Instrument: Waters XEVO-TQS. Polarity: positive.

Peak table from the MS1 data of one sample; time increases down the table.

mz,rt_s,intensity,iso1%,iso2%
123.051,306,4.1e6,-,-
122.923,306,4.0e6,-,-
151.484,306,3.9e6,-,-
218.850,306,3.8e6,-,-
405.754,306,3.6e6,-,-
148.730,307,3.6e6,-,-
122.731,307,3.4e6,-,-
123.819,307,3.1e6,-,-
151.740,308,1.2e7,-,-
122.859,308,3.9e6,-,-
152.509,308,3.6e6,-,-
405.689,308,3.2e6,-,-
152.317,309,1.2e7,-,-
148.987,309,3.6e6,-,-
124.075,309,3.4e6,-,-
363.880,309,3.2e6,-,-
259.191,309,3.1e6,-,-
295.305,310,4.3e6,-,-
122.667,310,3.5e6,-,-
180.941,310,3.3e6,-,-
122.795,311,4.0e6,-,-
123.243,311,3.5e6,-,-
174.986,311,3.3e6,-,-
124.011,311,3.3e6,-,-
69.832,311,3.2e6,-,-
347.745,312,1.3e7,-,-
136.435,312,5.0e6,-,-
123.307,312,3.7e6,-,-
152.957,312,3.2e6,-,-
348.193,313,1.3e7,-,-
135.859,313,1.3e7,-,-
348.001,313,1.2e7,-,-
347.873,313,1.1e7,-,-
135.987,313,1.1e7,-,-
135.795,313,1.0e7,-,-
347.617,313,1.0e7,-,-
348.321,313,8.9e6,-,-
347.553,313,8.0e6,-,-
347.489,313,4.6e6,-,-
136.179,314,1.2e7,-,-
136.051,314,1.1e7,-,-
135.603,314,1.0e7,-,-
136.307,314,1.0e7,-,-
347.809,314,9.7e6,-,-
348.385,314,8.4e6,-,-
135.539,314,8.2e6,-,-
57.856,314,4.2e6,-,-
149.179,314,4.0e6,-,-
136.499,314,3.3e6,-,-
348.641,314,3.2e6,-,-
55.871,314,3.1e6,-,-
135.923,315,1.3e7,-,-
348.129,315,1.2e7,-,-
136.115,315,1.1e7,-,-
135.731,315,1.0e7,-,-
135.667,315,1.0e7,-,-
348.257,315,9.8e6,-,-
348.449,315,7.9e6,-,-
348.513,315,5.8e6,-,-
348.705,315,3.1e6,-,-
348.065,316,1.3e7,-,-
347.937,316,1.2e7,-,-
136.243,316,1.0e7,-,-
136.371,317,7.1e6,-,-
148.794,317,3.6e6,-,-
325.015,318,3.2e6,-,-
347.681,319,1.1e7,-,-
348.769,319,3.3e6,-,-
348.577,320,3.5e6,-,-
149.051,321,4.1e6,-,-
118.760,322,3.7e6,-,-
349.218,322,3.4e6,-,-
364.968,324,3.5e6,-,-
232.874,324,3.4e6,-,-
137.652,324,3.3e6,-,-
137.908,326,4.0e6,-,-
277.120,326,3.9e6,-,-
327.320,326,3.2e6,-,-
142.967,326,3.2e6,-,-
138.036,326,3.1e6,-,-
148.602,327,3.9e6,-,-
280.322,327,3.6e6,-,-
243.055,328,3.7e6,-,-
258.871,328,3.7e6,-,-
280.193,328,3.5e6,-,-
152.765,328,3.3e6,-,-
295.305,329,3.6e6,-,-
94.809,330,3.2e6,-,-
132.849,331,4.2e6,-,-
137.396,331,3.7e6,-,-
138.228,331,3.2e6,-,-
165.060,331,3.1e6,-,-
165.316,331,3.1e6,-,-
137.268,332,5.2e6,-,-
69.896,332,3.4e6,-,-
276.992,333,4.2e6,-,-
140.213,333,3.6e6,-,-
376.237,333,3.5e6,-,-
108.898,334,6.6e6,-,-
148.859,334,3.5e6,-,-
